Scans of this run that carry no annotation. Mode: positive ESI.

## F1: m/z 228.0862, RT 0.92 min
MZ | Height
136.0754 | 999
108.0799 | 345
116.0721 | 176
137.0801 | 90
86.0955 | 71
98.0612 | 55

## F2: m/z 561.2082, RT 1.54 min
MZ | Height
144.0815 | 999
217.0977 | 840
145.0842 | 122
323.1126 | 110
269.1538 | 100
221.1318 | 89
218.0974 | 82
259.0711 | 73
383.0627 | 62
279.1270 | 45

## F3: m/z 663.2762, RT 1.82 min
MZ | Height
231.1122 | 999
158.0967 | 529
214.0866 | 419
232.1154 | 172
188.0718 | 105
159.0972 | 75
343.1334 | 69
168.0805 | 64
144.0808 | 40
622.0350 | 37
130.0638 | 36
344.1305 | 33
143.0749 | 32
215.0871 | 28
189.0755 | 27
146.0606 | 24
467.1909 | 23

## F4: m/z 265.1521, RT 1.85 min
MZ | Height
177.0550 | 999
145.0282 | 828
117.0338 | 287
149.0594 | 273
146.0320 | 64
178.0577 | 59
89.0390 | 38
134.0383 | 36
119.0846 | 25
118.0372 | 23

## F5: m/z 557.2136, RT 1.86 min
MZ | Height
231.1132 | 999
158.0966 | 660
214.0862 | 397
188.0715 | 171
232.1166 | 129
159.1002 | 99
168.0793 | 58
215.0902 | 58
189.0744 | 45
130.0640 | 42
233.1207 | 36
157.0903 | 33
154.0614 | 31
169.0905 | 30
143.0704 | 30

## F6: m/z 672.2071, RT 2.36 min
MZ | Height
286.0601 | 999
461.1227 | 980
268.0492 | 567
462.1262 | 208
443.1119 | 199
250.0382 | 192
240.0550 | 137
287.0624 | 96
269.0538 | 86
381.1177 | 77
222.0461 | 48
242.0716 | 48
444.1138 | 42
463.1269 | 40
258.0653 | 39
224.0597 | 34
399.1252 | 33

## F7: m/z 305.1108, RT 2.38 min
MZ | Height
195.0916 | 999
285.1239 | 418
305.1103 | 244
166.0871 | 212
241.0963 | 184
271.0476 | 164
207.0908 | 147
196.0959 | 139
136.0753 | 116
253.0387 | 97
286.1235 | 91
179.9740 | 82
235.0262 | 77
225.1076 | 68
210.0926 | 67
194.0783 | 66
148.0743 | 63
158.9729 | 61
256.0257 | 61
192.0994 | 58
108.0440 | 50
144.0788 | 49

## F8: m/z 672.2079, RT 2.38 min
MZ | Height
286.0600 | 999
461.1237 | 974
268.0497 | 679
462.1277 | 230
250.0385 | 194
443.1151 | 193
287.0645 | 129
240.0540 | 88
444.1183 | 86
269.0503 | 74
222.0466 | 51
288.0645 | 46
224.0574 | 38
463.1326 | 38
399.1240 | 38
241.0573 | 32
270.0547 | 30
206.0483 | 30
251.0421 | 29
381.1143 | 29
242.0698 | 27

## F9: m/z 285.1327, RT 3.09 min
MZ | Height
269.1286 | 999
209.1068 | 419
208.0996 | 355
251.1181 | 291
182.0843 | 256
206.0840 | 201
233.1067 | 194
207.0916 | 165
193.0764 | 151
195.0921 | 146
170.0958 | 129
221.1060 | 88
219.0919 | 87
270.1327 | 85
223.1242 | 74
183.0921 | 65
181.0770 | 59
197.0693 | 51
220.0992 | 49
210.1124 | 37
252.1203 | 33
180.0793 | 31

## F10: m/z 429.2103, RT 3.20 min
MZ | Height
429.2102 | 999
147.0446 | 117
411.1992 | 109
427.1942 | 78
427.1594 | 70
301.1322 | 57
412.2025 | 48
267.1638 | 48
125.0972 | 47
211.1467 | 44
70.0663 | 42
186.0895 | 40
198.0889 | 39
127.0392 | 39
259.1032 | 34

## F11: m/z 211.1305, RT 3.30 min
MZ | Height
167.0599 | 999
185.0704 | 456
140.0496 | 369
168.0608 | 61
211.1297 | 58
166.0499 | 37
141.0484 | 29
121.0827 | 28

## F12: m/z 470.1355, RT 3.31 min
MZ | Height
236.1061 | 999
317.0848 | 699
470.1362 | 420
264.1255 | 216
237.1147 | 163
120.0821 | 130
292.1093 | 125
119.0842 | 120
468.2429 | 119
310.1308 | 104
467.1940 | 95
175.0406 | 93
223.0944 | 90
255.0767 | 88
468.2089 | 87
468.1431 | 84
114.0579 | 82
127.0386 | 78
229.0698 | 78
217.1317 | 76

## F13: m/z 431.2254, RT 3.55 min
MZ | Height
431.2256 | 999
429.2098 | 321
250.1900 | 76
192.0694 | 38
195.0322 | 25
142.0515 | 25
238.0734 | 24
268.2033 | 23
109.0298 | 21
269.1718 | 21
222.1141 | 20
428.1886 | 20
164.0720 | 20
182.0789 | 19
125.0698 | 19
251.1597 | 18
70.0669 | 16
226.0729 | 16
156.0804 | 16
142.0963 | 15

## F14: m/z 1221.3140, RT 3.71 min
MZ | Height
303.0501 | 999
304.0533 | 161
465.1027 | 142
466.1054 | 37
611.1587 | 24
305.0558 | 24
147.0658 | 21
129.0550 | 21

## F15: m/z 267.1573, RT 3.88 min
MZ | Height
265.0972 | 999
206.0839 | 934
247.0866 | 363
207.0898 | 271
219.0911 | 247
248.0915 | 121
167.0601 | 107
185.0706 | 105
235.0866 | 93
220.0960 | 48
205.0754 | 46
208.0947 | 44
140.0502 | 23

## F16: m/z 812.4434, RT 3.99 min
MZ | Height
754.4379 | 999
755.4395 | 398
574.3745 | 268
592.3845 | 238
634.3958 | 136
545.3487 | 98
575.3765 | 90
435.2750 | 80
255.2108 | 77
593.3901 | 75
756.4452 | 67
635.3984 | 60
652.4044 | 59
796.4476 | 30
546.3496 | 24
653.4058 | 23
436.2762 | 20

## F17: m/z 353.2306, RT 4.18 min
MZ | Height
353.2302 | 999
335.2207 | 252
351.2093 | 51
144.0834 | 39
336.2257 | 38
188.0721 | 28

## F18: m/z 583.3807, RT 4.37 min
MZ | Height
581.3663 | 999
583.3802 | 825
580.3548 | 101
314.1401 | 30
581.2520 | 25
379.2428 | 23

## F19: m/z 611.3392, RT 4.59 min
MZ | Height
611.3404 | 999
609.3247 | 663
593.3279 | 80
608.4147 | 76
595.3477 | 74
608.3116 | 43
278.0879 | 41
111.0791 | 38
163.0414 | 33
337.1960 | 31
260.0782 | 31
551.2791 | 29
147.1184 | 29
353.2319 | 28
121.1011 | 27
135.0824 | 27
155.1073 | 25
187.1441 | 25
127.0390 | 25
293.2179 | 25
416.3506 | 25

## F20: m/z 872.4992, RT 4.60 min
MZ | Height
872.4998 | 999
255.2136 | 66
870.4839 | 36
870.3963 | 31
869.3897 | 30

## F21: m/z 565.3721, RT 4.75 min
MZ | Height
565.3708 | 999
563.3548 | 587
184.0777 | 51
563.2557 | 42
307.1895 | 35
107.0849 | 27
161.0960 | 27
311.1838 | 26
251.1237 | 25
562.3373 | 24
339.1710 | 24
445.2874 | 21
335.2103 | 20
173.1326 | 18
157.1008 | 17
221.1546 | 17

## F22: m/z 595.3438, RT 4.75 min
MZ | Height
595.3444 | 999
593.3293 | 740
592.3073 | 87
579.3477 | 65
577.3330 | 64
311.1806 | 50
365.1911 | 43
535.2886 | 41
275.1963 | 40
277.2174 | 39
339.1755 | 36
575.3233 | 36
533.2332 | 36
592.3925 | 36
307.1840 | 34
264.0562 | 29
335.2232 | 29
315.1919 | 27
467.3232 | 26
477.2845 | 26
149.0993 | 25
395.2096 | 25

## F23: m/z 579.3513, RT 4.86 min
MZ | Height
579.3504 | 999
577.3348 | 359
561.3394 | 67
562.3383 | 26
559.3241 | 26
576.3259 | 26
255.2093 | 25
143.1077 | 24
519.2898 | 24
563.3569 | 22
155.1048 | 21
487.3398 | 18
248.1130 | 17
363.2256 | 17
446.2797 | 16
521.3049 | 16
379.2099 | 15
397.2220 | 15
325.2071 | 15
153.0919 | 15
125.0947 | 14
461.2853 | 14

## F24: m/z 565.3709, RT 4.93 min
MZ | Height
565.3717 | 999
563.3553 | 437
562.3414 | 32
184.0730 | 21
381.2281 | 16
545.3470 | 12
363.2519 | 10
563.2568 | 10
279.1590 | 9

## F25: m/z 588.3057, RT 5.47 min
MZ | Height
184.0741 | 999
588.3061 | 286
104.1067 | 201
534.3166 | 69
185.0776 | 52
125.0006 | 46
258.1082 | 42
570.3076 | 38
573.3131 | 32
516.3011 | 31
165.0922 | 31
335.2231 | 27
105.1126 | 26
353.2318 | 25
535.3242 | 25
151.1119 | 24
86.0981 | 23
571.3029 | 21

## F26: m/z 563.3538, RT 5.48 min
MZ | Height
563.3553 | 999
561.3405 | 734
547.3570 | 54
545.3402 | 45
445.3009 | 41
363.2221 | 31
503.3002 | 31
293.2107 | 24
143.1016 | 24

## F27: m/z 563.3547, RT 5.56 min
MZ | Height
563.3553 | 999
561.3408 | 703
353.2300 | 92
363.2159 | 74
545.3452 | 62
560.3298 | 37
445.2865 | 31
361.2342 | 30
135.1147 | 28
443.2737 | 27
547.3527 | 27
379.2030 | 26
354.2329 | 26

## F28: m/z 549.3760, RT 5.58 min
MZ | Height
547.3605 | 999
549.3762 | 852
546.3479 | 62
184.0728 | 43
529.3456 | 26

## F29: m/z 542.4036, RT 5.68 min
MZ | Height
143.1058 | 999
147.1189 | 760
135.1171 | 526
471.3520 | 454
305.2076 | 428
445.2995 | 428
163.1114 | 405
133.1033 | 373
187.1500 | 373
153.0933 | 360
306.2165 | 351
261.1853 | 347

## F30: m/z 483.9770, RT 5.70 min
MZ | Height
283.9217 | 999
285.9201 | 951
452.9333 | 832
450.9361 | 594
454.9308 | 403
193.9995 | 375
287.9188 | 216
177.0086 | 196
453.9351 | 176
286.9213 | 133
284.9245 | 109
205.0027 | 101
451.9369 | 97
195.9986 | 78
303.9304 | 71
455.9339 | 69
179.0047 | 63
279.0069 | 37
301.9305 | 36
130.0055 | 35
197.0138 | 33
456.9282 | 30

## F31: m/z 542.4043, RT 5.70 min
MZ | Height
143.1063 | 999
305.2112 | 967
147.1177 | 725
287.2025 | 575
153.0896 | 551
107.0873 | 539
165.1303 | 516
231.1745 | 516
167.1445 | 511
175.1460 | 500
145.1017 | 488
157.0874 | 480
453.3330 | 448
507.3725 | 448
269.1925 | 440
175.1093 | 432
127.1120 | 420
139.0750 | 404
125.0939 | 396
471.3511 | 396
217.1594 | 389
221.1525 | 349

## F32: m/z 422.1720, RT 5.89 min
MZ | Height
263.0819 | 999
281.0937 | 257
264.0847 | 220
309.0876 | 185
291.0743 | 117
282.0938 | 79
310.0890 | 57
422.1739 | 36
206.0840 | 36
376.1699 | 33
207.0888 | 32
245.0732 | 22

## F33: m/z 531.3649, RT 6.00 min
MZ | Height
531.3666 | 999
529.3498 | 338
184.0736 | 221
104.1099 | 71
247.0816 | 33
133.1021 | 25
351.1852 | 24
125.0003 | 22
345.2466 | 22

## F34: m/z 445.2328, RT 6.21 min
MZ | Height
409.2577 | 999
283.1524 | 176
410.2590 | 164
443.2378 | 110
269.1342 | 79
135.0800 | 62

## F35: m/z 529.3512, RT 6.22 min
MZ | Height
529.3503 | 999
527.3239 | 86

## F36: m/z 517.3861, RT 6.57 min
MZ | Height
517.3858 | 999
515.3682 | 158
184.0748 | 85
457.2303 | 47
104.1071 | 32
514.3538 | 24
515.2955 | 17

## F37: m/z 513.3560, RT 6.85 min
MZ | Height
513.3565 | 999
511.3435 | 253
261.2241 | 124
149.1329 | 119
457.2337 | 104

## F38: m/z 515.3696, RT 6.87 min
MZ | Height
515.3702 | 999
184.0736 | 547
513.3566 | 547
313.2770 | 225
146.9814 | 206
459.2451 | 150
104.1070 | 93
125.0017 | 46
86.0945 | 37
314.2797 | 34
512.3381 | 31

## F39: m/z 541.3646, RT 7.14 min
MZ | Height
539.3203 | 999
485.2625 | 213
135.1162 | 67
121.1031 | 66
149.1319 | 30

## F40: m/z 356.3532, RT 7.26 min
MZ | Height
356.3528 | 999
338.3383 | 114

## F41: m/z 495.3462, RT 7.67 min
MZ | Height
495.3448 | 999
184.0713 | 79
493.3168 | 44

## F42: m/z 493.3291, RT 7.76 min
MZ | Height
493.3285 | 999

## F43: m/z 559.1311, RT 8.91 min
MZ | Height
559.1313 | 999
301.0592 | 105
225.0421 | 96
358.0702 | 94
223.0649 | 92
357.0646 | 91
355.0666 | 75
285.0116 | 66
299.0613 | 61
226.0459 | 53
227.0394 | 53
286.0110 | 49
300.0600 | 47
356.0689 | 45
224.0684 | 44
373.1094 | 44
287.0094 | 41
283.0309 | 40

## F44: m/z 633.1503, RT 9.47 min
MZ | Height
633.1509 | 999
357.0681 | 149
355.0730 | 90
285.0137 | 83
299.0611 | 81
224.0605 | 81
137.0610 | 80
223.0628 | 77
225.0488 | 58
300.0662 | 57
356.0739 | 57
226.0465 | 50
287.0089 | 48
358.0732 | 46
361.0333 | 46
301.0597 | 40
631.4691 | 36
227.0433 | 35
184.8895 | 32
277.1807 | 32
286.0141 | 29

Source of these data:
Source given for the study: food metagenome
MS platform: maXis
Sample: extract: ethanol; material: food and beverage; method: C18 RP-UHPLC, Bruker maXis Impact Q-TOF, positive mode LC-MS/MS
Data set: Global Foodomics dataset 3500
